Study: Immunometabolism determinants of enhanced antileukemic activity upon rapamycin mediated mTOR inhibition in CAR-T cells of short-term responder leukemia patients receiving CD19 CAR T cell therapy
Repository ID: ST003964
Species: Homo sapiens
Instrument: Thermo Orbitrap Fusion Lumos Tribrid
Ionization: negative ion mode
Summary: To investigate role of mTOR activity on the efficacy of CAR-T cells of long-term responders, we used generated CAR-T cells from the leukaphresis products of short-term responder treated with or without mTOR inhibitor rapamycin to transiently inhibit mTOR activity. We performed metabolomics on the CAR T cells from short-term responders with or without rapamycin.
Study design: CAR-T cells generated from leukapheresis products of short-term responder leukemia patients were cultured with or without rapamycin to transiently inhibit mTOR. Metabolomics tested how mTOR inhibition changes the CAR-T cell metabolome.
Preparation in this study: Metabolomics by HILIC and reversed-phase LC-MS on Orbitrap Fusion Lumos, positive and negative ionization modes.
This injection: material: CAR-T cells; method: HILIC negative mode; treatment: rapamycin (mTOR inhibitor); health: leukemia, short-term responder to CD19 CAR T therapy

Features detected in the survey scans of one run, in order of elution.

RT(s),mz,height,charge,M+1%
232,93.035,4.9e4,-,-
232,132.929,4.7e4,-,-
233,303.961,4.6e4,-,-
233,283.246,4.0e4,-,-
233,163.040,2.7e5,-,-
234,114.921,5.7e4,-,-
234,91.055,4.2e4,-,-
235,112.989,1.4e5,-,-
235,164.050,8.0e4,-,-
235,122.980,5.8e4,-,-
236,288.009,9.3e4,-,-
236,158.946,7.8e4,-,-
237,123.902,4.1e5,-,-
237,249.063,1.1e5,-,-
237,97.041,4.4e4,-,-
238,743.525,3.3e5,1,44
238,761.535,2.0e5,-,-
238,278.185,4.5e4,-,-
240,158.931,6.1e4,-,-
240,112.981,8.5e4,-,-
240,762.539,8.5e4,-,-
240,116.924,7.0e4,-,-
241,192.023,4.3e4,-,-
242,116.933,1.4e5,-,-
242,164.052,6.2e4,-,-
244,341.179,4.7e4,-,-
244,116.931,6.7e4,-,-
245,134.987,4.3e4,-,-
245,316.890,6.2e4,-,-
245,325.166,4.2e4,-,-
246,288.013,1.8e5,-,-
246,112.990,1.2e5,-,-
246,74.033,4.1e4,-,-
247,193.160,6.8e4,-,-
247,158.947,7.3e4,-,-
247,109.041,4.2e4,-,-
248,194.906,1.0e5,-,-
248,114.921,5.8e4,-,-
248,309.117,4.8e4,-,-
248,217.012,4.1e4,-,-
248,173.004,5.0e4,-,-
248,299.186,4.0e4,-,-
249,186.077,4.1e4,-,-
250,116.934,1.3e5,-,-
250,114.920,4.9e4,-,-
250,258.864,4.2e4,-,-
251,113.994,5.5e4,-,-
251,208.984,4.1e4,-,-
252,102.010,4.5e5,-,-
252,93.009,2.6e5,-,-
252,140.986,2.5e5,-,-
252,238.913,1.6e5,-,-
252,111.045,4.3e4,-,-
254,287.970,5.8e4,-,-
254,758.537,4.2e4,-,-
255,287.979,2.6e5,-,-
255,180.038,9.3e4,-,-
255,305.987,5.0e4,-,-
255,158.931,5.5e4,-,-
256,119.947,5.0e4,-,-
257,162.934,4.5e4,-,-
258,122.981,5.6e4,-,-
258,112.990,1.4e5,-,-
258,122.089,5.7e4,-,-
258,182.998,4.1e4,-,-
259,114.921,4.4e4,-,-
261,222.901,6.1e4,-,-
261,207.953,5.0e4,-,-
262,121.031,8.4e4,-,-
262,105.017,5.5e4,-,-
262,307.947,5.0e4,-,-
262,116.924,5.9e4,-,-
262,122.971,4.6e4,-,-
262,449.150,4.5e4,-,-
263,185.046,6.0e4,-,-
264,288.010,8.6e4,-,-
264,258.921,5.5e4,-,-
265,116.934,1.3e5,-,-
265,158.947,6.8e4,-,-
266,114.921,5.1e4,-,-
267,203.946,4.4e4,-,-
267,140.986,2.8e5,-,-
267,237.917,4.2e4,-,-
268,204.087,1.3e5,-,-
269,761.583,1.4e5,-,-
269,228.973,4.2e4,-,-
269,222.990,4.9e4,-,-
269,341.196,4.2e4,-,-
270,161.936,1.6e5,-,-
270,241.001,4.4e4,-,-
270,135.971,9.9e4,-,-
270,172.098,5.6e4,-,-
270,114.921,4.7e4,-,-
270,126.905,4.4e4,-,-
271,112.990,1.3e5,-,-
271,229.970,6.0e4,-,-
271,276.932,5.6e4,-,-
271,197.958,4.5e4,-,-
272,256.961,9.5e4,-,-
273,204.942,8.5e4,-,-
273,116.933,1.3e5,-,-
273,80.965,4.6e4,-,-
274,198.954,1.4e5,-,-
274,112.990,1.4e5,-,-
274,159.030,4.0e4,-,-
274,140.986,3.0e5,-,-
274,300.968,6.9e4,-,-
274,137.991,5.1e4,-,-
275,158.947,6.5e4,-,-
275,288.024,4.8e4,-,-
276,158.931,5.0e4,-,-
276,152.043,4.4e4,-,-
277,336.899,4.6e4,-,-
277,138.988,1.8e5,-,-
277,114.921,5.9e4,-,-
277,142.925,4.6e4,-,-
277,260.071,4.3e4,-,-
278,140.986,3.2e5,-,-
278,287.970,5.8e4,-,-
280,114.920,4.9e4,-,-
282,116.934,1.2e5,-,-
282,762.586,6.6e4,-,-
282,114.921,5.8e4,-,-
284,112.993,4.6e4,-,-
285,121.030,4.9e5,-,-
285,112.990,1.2e5,-,-
285,122.980,7.9e4,-,-
287,116.925,5.0e4,-,-
289,144.992,4.0e4,-,-
289,122.971,6.3e4,-,-
289,116.924,5.6e4,-,-
291,112.982,8.2e4,-,-
292,148.040,7.5e4,-,-
292,114.921,5.5e4,-,-
293,112.990,1.1e5,-,-
294,271.192,4.1e4,-,-
294,112.989,1.3e5,-,-
295,117.056,2.4e5,-,-
295,114.921,5.6e4,-,-
296,149.987,5.5e4,-,-
296,246.984,4.3e4,-,-
297,287.979,2.4e5,-,-
297,116.934,1.1e5,-,-
297,147.047,4.1e4,-,-
298,115.040,4.1e5,1,6
298,112.990,1.2e5,-,-
298,112.993,5.7e4,-,-
298,113.994,5.2e4,-,-
300,158.947,5.9e4,-,-
300,208.984,4.1e4,-,-
301,288.029,4.0e4,-,-
301,121.051,3.0e5,-,-
301,122.981,8.8e4,-,-
302,100.004,5.1e4,-,-
302,158.931,4.7e4,-,-
302,163.941,4.0e4,-,-
303,115.040,4.0e5,-,-
305,102.010,5.0e5,-,-
305,93.009,2.5e5,-,-
305,122.971,7.2e4,-,-
307,158.947,5.3e4,-,-
308,116.934,9.5e4,-,-
308,287.970,6.7e4,-,-
308,114.921,4.3e4,-,-
309,140.986,3.7e5,-,-
309,179.054,1.6e5,-,-
309,149.024,6.8e4,-,-
310,287.979,2.7e5,-,-
310,134.061,1.0e5,-,-
310,283.246,4.0e4,-,-
311,140.986,3.8e5,-,-
311,114.920,5.4e4,-,-
311,132.929,4.8e4,-,-
312,112.990,1.0e5,-,-
312,116.934,1.0e5,-,-
312,122.089,4.9e4,-,-
312,158.947,4.7e4,-,-
313,245.845,4.6e4,-,-
314,772.530,1.4e5,1,48
314,120.057,1.1e5,-,-
314,234.158,4.0e4,-,-
314,774.545,2.6e5,1,51
314,339.327,4.6e4,-,-
315,778.575,1.0e5,1,53
316,114.921,5.4e4,-,-
316,115.040,4.3e5,-,-
318,751.549,3.7e5,-,-
318,776.561,2.3e5,1,47
319,288.024,5.7e4,-,-
320,122.978,1.2e5,-,-
321,244.066,6.8e4,-,-
321,147.012,5.8e4,-,-
322,746.514,3.8e5,1,53
322,245.078,9.5e4,-,-
322,736.530,9.0e4,1,45
323,288.009,9.6e4,-,-
323,279.039,9.7e4,-,-
323,127.051,5.9e4,-,-
324,303.083,5.3e4,-,-
324,124.972,4.7e5,-,-
